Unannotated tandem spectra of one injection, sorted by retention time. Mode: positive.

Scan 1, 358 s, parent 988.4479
ABUNDANT (over 40%)	580.305
LESS ABUNDANT (10 to 40%)	610.311 / 628.329 / 502.295 / 581.299 / 988.455 / 120.080 / 361.271 / 86.096 / 136.074 / 152.070 / 611.317 / 646.323
LOW ABUNDANCE (up to 10%)	582.310 / 562.288 / 970.438 / 185.163 / 826.436 / 503.294 / 664.347 / 791.375 / 484.285

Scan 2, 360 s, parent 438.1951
ABUNDANT (over 40%)	438.197
LESS ABUNDANT (10 to 40%)	303.120 / 133.092 / 119.001 / 170.982 / 121.090

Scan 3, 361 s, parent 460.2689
ABUNDANT (over 40%)	119.085 / 135.080
LESS ABUNDANT (10 to 40%)	107.082 / 136.085 / 129.053
LOW ABUNDANCE (up to 10%)	133.063 / 135.018 / 146.106 / 88.077 / 117.040 / 91.037

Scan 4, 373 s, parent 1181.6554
ABUNDANT (over 40%)	518.326
LESS ABUNDANT (10 to 40%)	519.321 / 494.324
LOW ABUNDANCE (up to 10%)	184.073 / 520.334 / 495.324 / 688.339 / 664.351 / 516.305

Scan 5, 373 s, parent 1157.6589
ABUNDANT (over 40%)	494.325
LESS ABUNDANT (10 to 40%)	495.316 / 518.323 / 664.333 / 361.262
LOW ABUNDANCE (up to 10%)	184.070 / 516.303 / 449.259 / 496.342 / 688.353 / 500.302 / 476.326 / 185.072 / 686.310

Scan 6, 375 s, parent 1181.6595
ABUNDANT (over 40%)	494.321
LESS ABUNDANT (10 to 40%)	495.328 / 516.307
LOW ABUNDANCE (up to 10%)	518.312 / 566.319 / 496.346

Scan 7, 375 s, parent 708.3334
ABUNDANT (over 40%)	214.070 / 166.049 / 196.059
LESS ABUNDANT (10 to 40%)	361.271 / 232.077 / 184.059
LOW ABUNDANCE (up to 10%)	150.056 / 147.118 / 120.042 / 167.047 / 505.245 / 97.026 / 105.067 / 197.065 / 104.105 / 122.058 / 152.072 / 162.136 / 215.079 / 156.032 / 178.049 / 122.108

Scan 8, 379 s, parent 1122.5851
ABUNDANT (over 40%)	361.273 / 502.293
LESS ABUNDANT (10 to 40%)	362.275 / 503.295

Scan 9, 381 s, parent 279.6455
ABUNDANT (over 40%)	184.072 / 125.001
LESS ABUNDANT (10 to 40%)	240.102 / 104.108 / 228.982 / 180.958 / 181.027 / 110.976 / 216.978 / 112.991 / 86.096 / 192.958 / 127.005
LOW ABUNDANCE (up to 10%)	149.012 / 186.051 / 162.943 / 172.960 / 154.941 / 82.075 / 166.059 / 190.963 / 165.009

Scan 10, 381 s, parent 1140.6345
ABUNDANT (over 40%)	520.340 / 184.073
LESS ABUNDANT (10 to 40%)	521.342
LOW ABUNDANCE (up to 10%)	522.343

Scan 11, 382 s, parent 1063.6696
ABUNDANT (over 40%)	184.073 / 520.338 / 544.339
LESS ABUNDANT (10 to 40%)	1063.674 / 521.342 / 545.341
LOW ABUNDANCE (up to 10%)	185.075

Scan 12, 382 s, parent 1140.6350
ABUNDANT (over 40%)	184.073 / 520.340
LESS ABUNDANT (10 to 40%)	568.336 / 521.342 / 616.346 / 569.346
LOW ABUNDANCE (up to 10%)	570.341 / 185.073 / 544.340 / 570.278 / 385.266

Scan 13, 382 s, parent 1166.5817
ABUNDANT (over 40%)	544.338 / 184.073 / 546.283
LESS ABUNDANT (10 to 40%)	545.344 / 361.268 / 546.341
LOW ABUNDANCE (up to 10%)	528.268 / 547.290 / 441.242 / 287.232 / 362.277 / 616.336 / 548.274

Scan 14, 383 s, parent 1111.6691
ABUNDANT (over 40%)	184.073 / 568.339 / 544.340
LESS ABUNDANT (10 to 40%)	569.344 / 545.341 / 1111.669
LOW ABUNDANCE (up to 10%)	185.075

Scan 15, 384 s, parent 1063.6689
ABUNDANT (over 40%)	184.073
LESS ABUNDANT (10 to 40%)	520.338 / 544.336 / 521.345 / 545.346 / 568.336 / 566.325 / 361.276 / 502.286 / 1063.681
LOW ABUNDANCE (up to 10%)	546.280 / 196.068 / 524.284 / 569.343

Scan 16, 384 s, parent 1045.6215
ABUNDANT (over 40%)	502.293 / 544.339 / 184.072
LESS ABUNDANT (10 to 40%)	545.343 / 361.270 / 503.295 / 484.279 / 520.335
LOW ABUNDANCE (up to 10%)	546.284 / 362.276 / 504.299 / 198.052 / 568.340

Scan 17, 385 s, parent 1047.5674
ABUNDANT (over 40%)	502.293 / 361.273
LESS ABUNDANT (10 to 40%)	544.338 / 184.073 / 503.297 / 484.280 / 545.345
LOW ABUNDANCE (up to 10%)	526.285 / 524.267 / 362.270 / 520.341 / 173.059 / 344.208 / 521.329 / 287.236 / 546.278 / 566.326 / 259.234 / 486.273 / 198.048 / 185.070 / 502.226

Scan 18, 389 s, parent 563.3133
ABUNDANT (over 40%)	104.107 / 507.247
LESS ABUNDANT (10 to 40%)	184.073 / 520.349
LOW ABUNDANCE (up to 10%)	254.970 / 105.111 / 544.340 / 240.092 / 526.349 / 497.217 / 508.266 / 502.342 / 111.084 / 146.976 / 563.320 / 501.211 / 483.240 / 480.190

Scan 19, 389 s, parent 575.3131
ABUNDANT (over 40%)	313.274
LESS ABUNDANT (10 to 40%)	314.276 / 104.108 / 155.011
LOW ABUNDANCE (up to 10%)	544.327 / 184.074 / 173.025 / 315.269 / 335.086 / 393.218 / 239.238

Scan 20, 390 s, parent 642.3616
ABUNDANT (over 40%)	339.287 / 188.091
LESS ABUNDANT (10 to 40%)	340.293 / 152.070 / 558.317 / 122.059 / 140.070
LOW ABUNDANCE (up to 10%)	206.100 / 220.038 / 540.304 / 363.285 / 294.075 / 559.323 / 170.080 / 134.059 / 341.295 / 95.083

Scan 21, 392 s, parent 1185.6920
ABUNDANT (over 40%)	544.339
LESS ABUNDANT (10 to 40%)	545.343 / 542.320 / 543.332 / 642.355
LOW ABUNDANCE (up to 10%)	546.325 / 520.352 / 184.075 / 190.081 / 1135.027 / 624.366 / 200.096 / 542.274 / 507.270 / 601.281 / 466.764 / 1183.649 / 1182.646 / 104.108 / 136.074 / 279.162 / 521.356

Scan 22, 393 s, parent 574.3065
ABUNDANT (over 40%)	313.271
LESS ABUNDANT (10 to 40%)	314.273 / 184.073 / 155.009 / 261.041
LOW ABUNDANCE (up to 10%)	98.983 / 173.019 / 96.091 / 185.075 / 201.165 / 267.212 / 131.086 / 186.071 / 385.277 / 164.061 / 393.244 / 239.236

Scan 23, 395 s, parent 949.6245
ABUNDANT (over 40%)	184.072 / 496.339
LESS ABUNDANT (10 to 40%)	497.337
LOW ABUNDANCE (up to 10%)	185.077

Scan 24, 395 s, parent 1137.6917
ABUNDANT (over 40%)	496.337 / 184.073
LESS ABUNDANT (10 to 40%)	497.345 / 498.348 / 518.322 / 570.350 / 568.330
LOW ABUNDANCE (up to 10%)	756.182 / 592.333 / 184.117 / 454.286 / 119.088 / 546.334 / 593.345 / 104.109 / 642.366 / 98.988 / 494.333 / 138.052 / 806.580 / 478.315

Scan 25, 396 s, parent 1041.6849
ABUNDANT (over 40%)	184.073 / 546.353 / 496.339
LESS ABUNDANT (10 to 40%)	547.360 / 497.341 / 1041.688 / 544.339 / 185.079 / 520.342
LOW ABUNDANCE (up to 10%)	568.343 / 571.356 / 86.099 / 289.252 / 104.103 / 518.311 / 169.973 / 592.328 / 676.343 / 528.344 / 592.367 / 391.237 / 518.346

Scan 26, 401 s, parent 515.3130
ABUNDANT (over 40%)	104.106 / 459.245
LESS ABUNDANT (10 to 40%)	313.271 / 478.328
LOW ABUNDANCE (up to 10%)	146.981 / 184.071 / 86.095 / 460.250 / 479.330 / 240.097 / 459.192

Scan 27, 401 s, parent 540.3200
ABUNDANT (over 40%)	104.106
LESS ABUNDANT (10 to 40%)	184.071 / 478.326 / 528.345 / 240.095
LOW ABUNDANCE (up to 10%)	105.111 / 479.326 / 540.315 / 146.981 / 313.278 / 190.167 / 534.280 / 497.344 / 483.220 / 478.253 / 496.334 / 177.153 / 529.327 / 86.096 / 499.206 / 419.270

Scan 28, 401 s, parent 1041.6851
ABUNDANT (over 40%)	496.338 / 546.354 / 1041.689
LESS ABUNDANT (10 to 40%)	497.343 / 547.358 / 104.107
LOW ABUNDANCE (up to 10%)	184.073 / 548.363 / 498.345

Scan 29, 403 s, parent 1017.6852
ABUNDANT (over 40%)	496.338 / 184.072 / 522.353
LESS ABUNDANT (10 to 40%)	497.342 / 1017.688 / 523.358 / 104.107
LOW ABUNDANCE (up to 10%)	518.324 / 185.076 / 519.322 / 524.362

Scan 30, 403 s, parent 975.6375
ABUNDANT (over 40%)	496.338
LESS ABUNDANT (10 to 40%)	497.343 / 184.071
LOW ABUNDANCE (up to 10%)	104.109 / 498.350

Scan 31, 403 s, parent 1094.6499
ABUNDANT (over 40%)	496.339
LESS ABUNDANT (10 to 40%)	497.341 / 184.072 / 104.107 / 546.355 / 522.347 / 568.337
LOW ABUNDANCE (up to 10%)	518.328 / 547.357 / 544.342 / 496.280 / 523.368 / 1091.686 / 569.335 / 570.363 / 1092.724 / 480.307

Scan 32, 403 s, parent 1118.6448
ABUNDANT (over 40%)	184.070 / 522.355 / 496.337 / 518.325
LESS ABUNDANT (10 to 40%)	523.358 / 104.105 / 546.355 / 185.075 / 497.341 / 544.330 / 522.297
LOW ABUNDANCE (up to 10%)	419.255 / 520.340 / 186.065 / 104.054 / 496.209 / 566.312 / 339.284 / 265.015 / 226.101 / 367.162 / 504.342

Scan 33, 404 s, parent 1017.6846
ABUNDANT (over 40%)	184.072 / 496.340 / 522.355
LESS ABUNDANT (10 to 40%)	1017.687 / 497.343 / 523.358
LOW ABUNDANCE (up to 10%)	104.106

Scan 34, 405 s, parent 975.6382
ABUNDANT (over 40%)	496.340
LESS ABUNDANT (10 to 40%)	184.073 / 497.340 / 104.108
LOW ABUNDANCE (up to 10%)	498.354 / 120.083 / 159.088 / 110.067 / 185.076 / 522.343 / 84.082

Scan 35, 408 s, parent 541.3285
ABUNDANT (over 40%)	104.107 / 485.262
LESS ABUNDANT (10 to 40%)	184.073 / 504.344 / 339.293
LOW ABUNDANCE (up to 10%)	105.109 / 146.979 / 505.359 / 86.096

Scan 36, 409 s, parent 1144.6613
ABUNDANT (over 40%)	522.356 / 523.357
LESS ABUNDANT (10 to 40%)	546.352 / 544.331 / 104.107 / 184.075 / 545.342
LOW ABUNDANCE (up to 10%)	544.286 / 524.341 / 1043.593 / 1045.699 / 485.257

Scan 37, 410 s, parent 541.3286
ABUNDANT (over 40%)	104.106 / 485.264
LESS ABUNDANT (10 to 40%)	504.346 / 184.072 / 339.288
LOW ABUNDANCE (up to 10%)	505.351 / 146.981 / 475.214 / 486.266 / 240.101 / 504.278

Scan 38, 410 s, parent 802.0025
ABUNDANT (over 40%)	104.107
LESS ABUNDANT (10 to 40%)	544.335 / 184.075
LOW ABUNDANCE (up to 10%)	522.357 / 523.364 / 544.237 / 544.286 / 106.117 / 568.341 / 105.112 / 545.339

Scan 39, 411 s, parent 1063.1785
ABUNDANT (over 40%)	544.337 / 522.350
LESS ABUNDANT (10 to 40%)	104.107 / 545.351 / 546.358
LOW ABUNDANCE (up to 10%)	545.284 / 1063.185 / 523.355 / 185.072 / 522.288 / 297.064

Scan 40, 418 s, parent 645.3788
ABUNDANT (over 40%)	341.303 / 188.091
LESS ABUNDANT (10 to 40%)	342.308 / 220.037 / 152.070 / 560.331 / 206.102 / 122.059 / 140.070
LOW ABUNDANCE (up to 10%)	542.324 / 294.074 / 170.082 / 561.335 / 189.094 / 106.065

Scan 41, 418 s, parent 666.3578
ABUNDANT (over 40%)	622.029
LESS ABUNDANT (10 to 40%)	461.264 / 630.333 / 623.029 / 228.085
LOW ABUNDANCE (up to 10%)	308.047 / 184.071 / 571.996 / 326.044 / 246.088 / 443.246 / 147.114 / 621.901 / 247.103 / 168.001 / 455.990 / 297.991 / 540.004 / 622.965

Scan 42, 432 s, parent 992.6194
ABUNDANT (over 40%)	482.321 / 341.304
LESS ABUNDANT (10 to 40%)	483.323 / 342.308 / 464.312 / 484.333
LOW ABUNDANCE (up to 10%)	216.061 / 460.725 / 227.811 / 421.279 / 439.244 / 518.341 / 865.420 / 387.968 / 799.439 / 903.201 / 673.505 / 218.104

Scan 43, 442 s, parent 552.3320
ABUNDANT (over 40%)	184.073
LESS ABUNDANT (10 to 40%)	506.365 / 524.370 / 104.108 / 185.076
LOW ABUNDANCE (up to 10%)	507.366 / 525.377 / 282.004 / 524.274 / 300.017 / 550.385

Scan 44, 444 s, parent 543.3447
ABUNDANT (over 40%)	487.280 / 104.106
LESS ABUNDANT (10 to 40%)	184.074 / 341.310
LOW ABUNDANCE (up to 10%)	488.273 / 506.365 / 477.233 / 105.109 / 506.290 / 86.096 / 146.977

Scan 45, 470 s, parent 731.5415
ABUNDANT (over 40%)	377.265 / 184.074
LESS ABUNDANT (10 to 40%)	378.271
LOW ABUNDANCE (up to 10%)	341.181 / 185.073

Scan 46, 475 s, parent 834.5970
ABUNDANT (over 40%)	184.074
LESS ABUNDANT (10 to 40%)	146.983 / 185.075
LOW ABUNDANCE (up to 10%)	508.050 / 106.075 / 285.006 / 104.107 / 166.060 / 771.498 / 506.284

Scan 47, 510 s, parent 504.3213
ABUNDANT (over 40%)	375.170 / 319.104
LESS ABUNDANT (10 to 40%)	376.175 / 431.233 / 263.049
LOW ABUNDANCE (up to 10%)	432.233 / 209.886 / 131.963 / 337.141 / 488.299 / 320.124

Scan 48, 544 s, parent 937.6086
ABUNDANT (over 40%)	305.981
LESS ABUNDANT (10 to 40%)	306.977 / 284.002 / 937.600 / 285.003
LOW ABUNDANCE (up to 10%)	268.003 / 433.224 / 180.114 / 289.983 / 512.329 / 935.593 / 307.961 / 159.092

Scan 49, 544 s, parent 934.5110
ABUNDANT (over 40%)	305.980 / 283.996
LESS ABUNDANT (10 to 40%)	206.060
LOW ABUNDANCE (up to 10%)	310.013 / 284.990 / 932.519 / 184.070 / 931.522 / 268.006 / 266.991 / 303.982 / 578.508 / 289.976 / 306.985 / 633.621 / 932.473 / 102.074 / 203.189 / 824.618 / 478.336 / 648.482

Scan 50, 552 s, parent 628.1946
ABUNDANT (over 40%)	355.070 / 223.064 / 299.063 / 225.043 / 285.007 / 359.027 / 357.067
LESS ABUNDANT (10 to 40%)	356.074 / 300.062 / 301.059 / 224.066 / 266.999 / 371.095 / 373.081 / 281.050 / 208.030 / 167.056 / 227.042 / 341.027 / 360.032 / 147.064 / 429.092

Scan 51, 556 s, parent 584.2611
ABUNDANT (over 40%)	299.139
LESS ABUNDANT (10 to 40%)	286.134 / 300.143 / 227.113
LOW ABUNDANCE (up to 10%)	211.092 / 269.108 / 287.130 / 352.015 / 395.160 / 301.148 / 271.112 / 213.102 / 212.100 / 282.273

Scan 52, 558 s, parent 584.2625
ABUNDANT (over 40%)	299.137
LESS ABUNDANT (10 to 40%)	286.130 / 300.139
LOW ABUNDANCE (up to 10%)	227.116 / 287.133 / 301.136

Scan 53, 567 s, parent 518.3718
ABUNDANT (over 40%)	361.192
LESS ABUNDANT (10 to 40%)	305.131 / 417.254 / 306.131 / 362.198 / 249.069
LOW ABUNDANCE (up to 10%)	363.194 / 307.135 / 473.334

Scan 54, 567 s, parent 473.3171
ABUNDANT (over 40%)	361.191 / 305.129 / 249.066
LESS ABUNDANT (10 to 40%)	306.133 / 362.191 / 250.071 / 173.033
LOW ABUNDANCE (up to 10%)	305.084 / 123.080 / 417.259 / 288.016 / 252.060

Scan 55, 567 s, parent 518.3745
ABUNDANT (over 40%)	361.192
LESS ABUNDANT (10 to 40%)	305.128 / 417.256 / 362.193
LOW ABUNDANCE (up to 10%)	306.129 / 250.069 / 418.262 / 473.316 / 418.238

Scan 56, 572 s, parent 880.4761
ABUNDANT (over 40%)	305.982
LESS ABUNDANT (10 to 40%)	283.996 / 268.000 / 880.472
LOW ABUNDANCE (up to 10%)	284.996 / 325.036 / 303.990 / 303.949 / 283.011 / 572.169 / 285.995 / 577.504 / 245.153 / 102.090 / 819.360 / 165.163 / 369.279 / 306.976

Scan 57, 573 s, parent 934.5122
ABUNDANT (over 40%)	305.980 / 283.999
LESS ABUNDANT (10 to 40%)	306.988 / 184.073 / 266.993 / 932.515 / 267.998
LOW ABUNDANCE (up to 10%)	104.105 / 303.986 / 284.986 / 285.991 / 633.634 / 189.106 / 325.030 / 305.931 / 288.977 / 310.012 / 458.128 / 563.548 / 576.516 / 97.107 / 149.133

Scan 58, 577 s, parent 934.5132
ABUNDANT (over 40%)	305.982 / 283.995
LESS ABUNDANT (10 to 40%)	104.104 / 268.007 / 289.984 / 184.070 / 932.495
LOW ABUNDANCE (up to 10%)	678.324 / 285.994 / 285.003 / 569.367 / 898.592 / 231.878 / 614.521 / 631.308 / 267.003 / 121.106 / 248.140 / 292.010 / 306.082 / 307.969

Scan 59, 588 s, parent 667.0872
ABUNDANT (over 40%)	622.033
LESS ABUNDANT (10 to 40%)	540.015 / 623.043
LOW ABUNDANCE (up to 10%)	123.113 / 377.984 / 121.012 / 300.305 / 168.920 / 621.957

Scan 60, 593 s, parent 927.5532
ABUNDANT (over 40%)	184.074
LESS ABUNDANT (10 to 40%)	625.526 / 268.004 / 305.977 / 627.529 / 284.002 / 304.075 / 758.567 / 590.290 / 284.997 / 266.989
LOW ABUNDANCE (up to 10%)	206.096 / 621.478 / 322.022 / 622.494 / 760.558 / 220.026 / 623.506 / 628.532 / 326.004 / 612.088 / 550.251

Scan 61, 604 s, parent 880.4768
ABUNDANT (over 40%)	305.982
LESS ABUNDANT (10 to 40%)	880.484 / 184.073 / 283.998 / 575.511 / 306.984
LOW ABUNDANCE (up to 10%)	576.517 / 509.052 / 268.011 / 307.990 / 185.080 / 284.995 / 269.998 / 282.962 / 577.506 / 562.251 / 180.879

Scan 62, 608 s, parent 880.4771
ABUNDANT (over 40%)	305.979
LESS ABUNDANT (10 to 40%)	575.499 / 306.976 / 880.474 / 268.005 / 283.998 / 576.505 / 578.520
LOW ABUNDANCE (up to 10%)	184.073 / 239.233 / 303.995 / 270.009 / 282.999 / 378.113 / 286.002 / 191.899 / 577.519 / 284.997 / 313.272 / 313.029 / 186.080 / 264.237

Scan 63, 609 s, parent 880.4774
ABUNDANT (over 40%)	305.980
LESS ABUNDANT (10 to 40%)	575.505 / 880.486 / 306.976 / 188.090 / 184.070 / 268.000 / 877.738 / 267.980
LOW ABUNDANCE (up to 10%)	269.010 / 284.003 / 192.910 / 285.006 / 778.563 / 544.468 / 102.091 / 104.110 / 375.077 / 151.142 / 391.297 / 280.271 / 729.354

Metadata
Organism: Mus musculus
Mass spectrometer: maXis
Preparation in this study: Frozen tissue extracted with methanol-water (7:3), sulfadimethoxine internal standard; reverse phase C18 LC, ESI positive, maXis Impact HD QTOF.
Extract: methanol-water (7:3)
Method: C18 reverse phase, ESI positive, maXis Impact HD
Material: liver
Health: healthy
Background: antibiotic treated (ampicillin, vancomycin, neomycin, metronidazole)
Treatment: gavage of Glycocholic acid
Title: Antibiotic Mice All Tissue
